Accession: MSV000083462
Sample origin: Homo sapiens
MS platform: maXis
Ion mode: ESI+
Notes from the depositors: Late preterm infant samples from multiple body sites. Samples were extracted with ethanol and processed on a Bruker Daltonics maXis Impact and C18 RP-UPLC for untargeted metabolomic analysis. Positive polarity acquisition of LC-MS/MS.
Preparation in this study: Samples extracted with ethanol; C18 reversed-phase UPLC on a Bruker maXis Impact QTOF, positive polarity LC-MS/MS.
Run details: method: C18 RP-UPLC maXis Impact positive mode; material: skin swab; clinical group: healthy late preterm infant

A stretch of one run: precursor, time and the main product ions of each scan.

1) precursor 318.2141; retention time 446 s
318.214 ... 100
207.060 ... 40
251.088 ... 39
149.063 ... 38
277.103 ... 33
150.066 ... 27
233.077 ... 22
205.095 ... 18
189.052 ... 14
296.199 ... 14

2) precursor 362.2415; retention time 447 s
362.242 ... 100
251.087 ... 21
207.060 ... 13
277.102 ... 12
233.075 ... 11
163.080 ... 8
340.225 ... 8
271.134 ... 8
183.082 ... 7
161.068 ... 7

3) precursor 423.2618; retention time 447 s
180.994 ... 100
152.999 ... 47
162.983 ... 33
199.005 ... 15
134.988 ... 11
181.998 ... 5
237.058 ... 5
154.003 ... 2
311.135 ... 2
163.987 ... 1

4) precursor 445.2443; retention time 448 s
443.346 ... 100
445.245 ... 34
389.181 ... 15
315.105 ... 10
179.073 ... 9
259.041 ... 7
333.117 ... 7
390.183 ... 3
343.174 ... 2
371.170 ... 2

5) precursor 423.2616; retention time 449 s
180.994 ... 100
152.999 ... 50
162.983 ... 36
199.005 ... 16
134.987 ... 11
181.998 ... 5
237.058 ... 4
171.010 ... 2
154.001 ... 2
182.999 ... 1

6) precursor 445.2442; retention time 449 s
443.346 ... 100
445.244 ... 15
389.180 ... 7
315.105 ... 4
179.073 ... 4
259.041 ... 4
333.116 ... 3
390.184 ... 1
343.174 ... 1
177.034 ... 1

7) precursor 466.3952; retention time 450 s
180.994 ... 100
133.090 ... 77
89.063 ... 75
71.088 ... 23
177.115 ... 21
85.104 ... 20
162.981 ... 18
152.997 ... 16
252.171 ... 15
237.057 ... 15

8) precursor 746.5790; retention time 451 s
445.245 ... 100
133.090 ... 46
746.581 ... 33
177.116 ... 27
89.063 ... 24
446.249 ... 18
729.552 ... 14
183.216 ... 10
221.142 ... 10
389.180 ... 6

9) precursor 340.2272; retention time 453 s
340.227 ... 100
251.087 ... 38
277.100 ... 32
105.036 ... 29
207.060 ... 26
163.082 ... 25
233.075 ... 20
318.210 ... 20
205.098 ... 19
249.121 ... 17

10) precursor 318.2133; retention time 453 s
318.214 ... 100
251.087 ... 32
149.062 ... 31
207.059 ... 30
150.066 ... 24
233.076 ... 20
205.099 ... 19
277.101 ... 17
163.032 ... 14
106.041 ... 13

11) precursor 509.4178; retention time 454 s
133.090 ... 100
89.063 ... 86
296.201 ... 61
177.116 ... 29
441.165 ... 19
367.093 ... 17
183.217 ... 12
339.098 ... 12
296.699 ... 11
341.112 ... 11

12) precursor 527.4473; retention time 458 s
525.362 ... 100
525.865 ... 59
133.089 ... 32
177.115 ... 12
89.063 ... 11
327.209 ... 10
509.418 ... 5
85.104 ... 3
283.180 ... 3
183.212 ... 2

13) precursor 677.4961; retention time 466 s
677.496 ... 100
365.144 ... 36
337.111 ... 15
366.147 ... 7
338.113 ... 3
367.155 ... 1
133.090 ... 1
675.435 ... 1

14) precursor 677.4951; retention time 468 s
677.495 ... 100
365.144 ... 45
337.112 ... 21
366.148 ... 7
338.118 ... 5
675.498 ... 1
675.458 ... 1
674.460 ... 1
339.122 ... 1

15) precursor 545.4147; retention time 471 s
545.414 ... 100
337.111 ... 10
233.087 ... 1
338.110 ... 1
117.097 ... 1
447.304 ... 1
543.375 ... 1
175.141 ... 1
389.250 ... 1
313.209 ... 1

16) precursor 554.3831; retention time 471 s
554.383 ... 100
551.369 ... 4
552.378 ... 2
133.090 ... 2
337.113 ... 1
552.648 ... 1

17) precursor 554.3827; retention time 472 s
554.383 ... 100
551.377 ... 3
552.376 ... 1
175.138 ... 1
233.180 ... 1
117.095 ... 1

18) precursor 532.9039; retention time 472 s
531.397 ... 100
175.139 ... 14
157.127 ... 11
117.093 ... 10
99.082 ... 4
87.045 ... 4

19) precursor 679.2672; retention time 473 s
677.497 ... 100
365.144 ... 69
337.113 ... 38
366.148 ... 13
338.117 ... 6
677.325 ... 2
677.359 ... 2
367.151 ... 1

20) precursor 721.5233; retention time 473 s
721.522 ... 100
719.489 ... 3

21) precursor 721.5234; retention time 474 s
721.521 ... 100
720.487 ... 3

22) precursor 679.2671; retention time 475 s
365.144 ... 100
677.496 ... 83
337.111 ... 50
366.146 ... 27
338.116 ... 9
367.155 ... 4
677.349 ... 2
365.058 ... 2
339.113 ... 2
366.088 ... 1

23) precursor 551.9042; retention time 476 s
549.388 ... 100
550.385 ... 32
117.091 ... 20
447.303 ... 14
505.346 ... 14
389.258 ... 13

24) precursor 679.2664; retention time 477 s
365.145 ... 100
337.113 ... 52
677.498 ... 42
366.146 ... 19
338.115 ... 8
367.156 ... 3
337.058 ... 2
339.120 ... 2
365.069 ... 2
368.150 ... 1

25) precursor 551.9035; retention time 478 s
549.388 ... 100
550.394 ... 33
337.109 ... 29
339.122 ... 11

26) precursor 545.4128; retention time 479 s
545.414 ... 100
337.113 ... 18
505.350 ... 3
233.082 ... 3
447.296 ... 2
338.112 ... 2
175.139 ... 2
115.077 ... 2
117.095 ... 1
331.215 ... 1

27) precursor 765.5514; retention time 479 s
765.552 ... 100
449.312 ... 16
337.110 ... 7
450.319 ... 6
763.429 ... 3

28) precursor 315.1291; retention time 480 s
149.063 ... 100
105.036 ... 24
150.066 ... 11
106.038 ... 3

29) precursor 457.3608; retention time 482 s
457.359 ... 100
455.361 ... 29
421.358 ... 16
437.354 ... 7
439.362 ... 4
283.212 ... 3
422.362 ... 3
149.062 ... 3
175.151 ... 3

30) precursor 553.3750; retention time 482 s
553.372 ... 100
550.388 ... 18
551.358 ... 6
337.115 ... 4
550.644 ... 4
550.322 ... 3

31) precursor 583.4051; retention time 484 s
583.405 ... 100
133.089 ... 3
580.384 ... 2
117.095 ... 2
580.895 ... 2
483.381 ... 2
337.114 ... 2
558.021 ... 2
267.155 ... 2
395.211 ... 1

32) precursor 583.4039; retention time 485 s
583.404 ... 100
580.393 ... 4
483.379 ... 2
175.134 ... 1
580.898 ... 1
267.161 ... 1
581.305 ... 1
558.026 ... 1
227.134 ... 1
581.375 ... 1

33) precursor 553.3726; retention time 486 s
553.374 ... 100
550.383 ... 21
550.640 ... 8
551.395 ... 7
551.326 ... 6
551.658 ... 4

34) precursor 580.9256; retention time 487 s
117.095 ... 100
579.371 ... 92
175.139 ... 91
337.113 ... 91
505.328 ... 89
447.307 ... 66
483.380 ... 62
577.888 ... 62
267.166 ... 56
389.261 ... 47

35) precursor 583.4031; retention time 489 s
583.404 ... 100
580.387 ... 1
337.111 ... 1
389.255 ... 1
331.216 ... 1
117.093 ... 1
580.898 ... 1
133.089 ... 1
505.339 ... 1
581.389 ... 1

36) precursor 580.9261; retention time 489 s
389.258 ... 100
579.361 ... 90
117.091 ... 86
337.115 ... 65
267.161 ... 54
483.375 ... 49
133.086 ... 48
331.219 ... 46
313.205 ... 39

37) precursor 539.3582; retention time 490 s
539.359 ... 100
516.355 ... 10
337.106 ... 6
115.078 ... 6
517.358 ... 5
537.358 ... 5

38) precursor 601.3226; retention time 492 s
601.322 ... 100
315.102 ... 34
545.258 ... 15
527.248 ... 14
259.038 ... 13
499.252 ... 10
179.071 ... 10
471.186 ... 8
316.108 ... 6
528.252 ... 5

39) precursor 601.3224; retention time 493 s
601.323 ... 100
315.103 ... 36
259.039 ... 18
545.260 ... 18
527.247 ... 16
499.251 ... 12
471.185 ... 11
179.072 ... 10
546.261 ... 5
528.252 ... 5

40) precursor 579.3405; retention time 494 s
263.000 ... 100
180.993 ... 52
235.004 ... 34
244.989 ... 18
319.063 ... 12
237.057 ... 10
264.004 ... 9
219.011 ... 9
199.004 ... 9
152.998 ... 8

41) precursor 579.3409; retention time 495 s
263.000 ... 100
180.993 ... 51
235.005 ... 40
244.990 ... 25
319.064 ... 16
219.009 ... 10
264.003 ... 9
199.005 ... 9
162.982 ... 9
216.994 ... 8

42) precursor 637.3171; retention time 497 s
581.254 ... 100
393.095 ... 37
637.317 ... 36
582.258 ... 36
525.190 ... 35
337.030 ... 31
526.197 ... 10
147.121 ... 8
394.097 ... 6
469.123 ... 6

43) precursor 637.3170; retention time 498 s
581.253 ... 100
393.094 ... 41
637.318 ... 39
582.258 ... 34
525.189 ... 32
337.031 ... 32
526.198 ... 10
394.096 ... 8
469.125 ... 6
147.120 ... 6

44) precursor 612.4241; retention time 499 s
612.424 ... 100
117.090 ... 1
175.137 ... 1
337.109 ... 1
505.349 ... 1
609.916 ... 1

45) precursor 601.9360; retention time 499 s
315.102 ... 100
527.247 ... 60
545.260 ... 42
259.038 ... 41
499.251 ... 40
179.072 ... 40
365.144 ... 23
471.186 ... 22
501.264 ... 17
316.106 ... 15

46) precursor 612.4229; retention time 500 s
612.424 ... 100
609.418 ... 1
269.137 ... 1
283.276 ... 1
315.104 ... 1
337.108 ... 1
179.067 ... 1
610.366 ... 1
610.426 ... 1
117.090 ... 1

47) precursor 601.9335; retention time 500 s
315.103 ... 100
545.257 ... 49
527.248 ... 47
259.038 ... 43
179.071 ... 34
499.256 ... 34
117.093 ... 29
365.141 ... 26
447.300 ... 21
175.137 ... 20

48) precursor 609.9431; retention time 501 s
117.093 ... 100
283.269 ... 93
313.205 ... 64
331.211 ... 49
505.342 ... 48
175.135 ... 44
337.112 ... 43
447.300 ... 42
563.381 ... 39

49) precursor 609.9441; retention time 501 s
117.092 ... 100
233.180 ... 94
447.299 ... 78
505.341 ... 76
563.394 ... 75
337.108 ... 59
389.253 ... 59
313.209 ... 53
331.219 ... 50

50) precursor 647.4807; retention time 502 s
337.111 ... 100
647.482 ... 44
338.111 ... 6

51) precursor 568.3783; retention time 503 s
568.379 ... 100
545.379 ... 8
565.352 ... 4
545.883 ... 3
115.079 ... 3
233.082 ... 3
261.118 ... 3

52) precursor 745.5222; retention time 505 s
745.521 ... 100
310.293 ... 2
309.290 ... 1

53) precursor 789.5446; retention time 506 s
789.545 ... 100
310.287 ... 6
445.246 ... 4

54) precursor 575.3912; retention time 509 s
575.387 ... 100
337.112 ... 66
261.116 ... 45
365.144 ... 22
338.112 ... 17
262.115 ... 11
573.457 ... 6
339.117 ... 6
573.192 ... 6
337.060 ... 5

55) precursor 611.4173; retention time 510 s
611.416 ... 100
309.280 ... 9
115.075 ... 3
561.369 ... 2
387.234 ... 1
366.146 ... 1

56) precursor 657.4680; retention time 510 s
657.466 ... 100
611.418 ... 4
337.110 ... 4
338.114 ... 4

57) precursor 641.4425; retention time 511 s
641.443 ... 100
337.111 ... 3
639.393 ... 3
325.200 ... 2
117.092 ... 2
639.899 ... 2

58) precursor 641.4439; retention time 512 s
641.444 ... 100
639.404 ... 2
621.426 ... 1
325.207 ... 1
389.258 ... 1
563.382 ... 1
117.089 ... 1
337.112 ... 1
447.308 ... 1

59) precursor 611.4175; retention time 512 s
611.415 ... 100
309.288 ... 4
609.369 ... 4
115.076 ... 3
561.879 ... 2
561.372 ... 2

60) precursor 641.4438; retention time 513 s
641.445 ... 100
389.255 ... 1
639.421 ... 1
175.135 ... 1
117.092 ... 1
639.891 ... 1
337.110 ... 1
638.442 ... 1
563.374 ... 1
638.928 ... 1
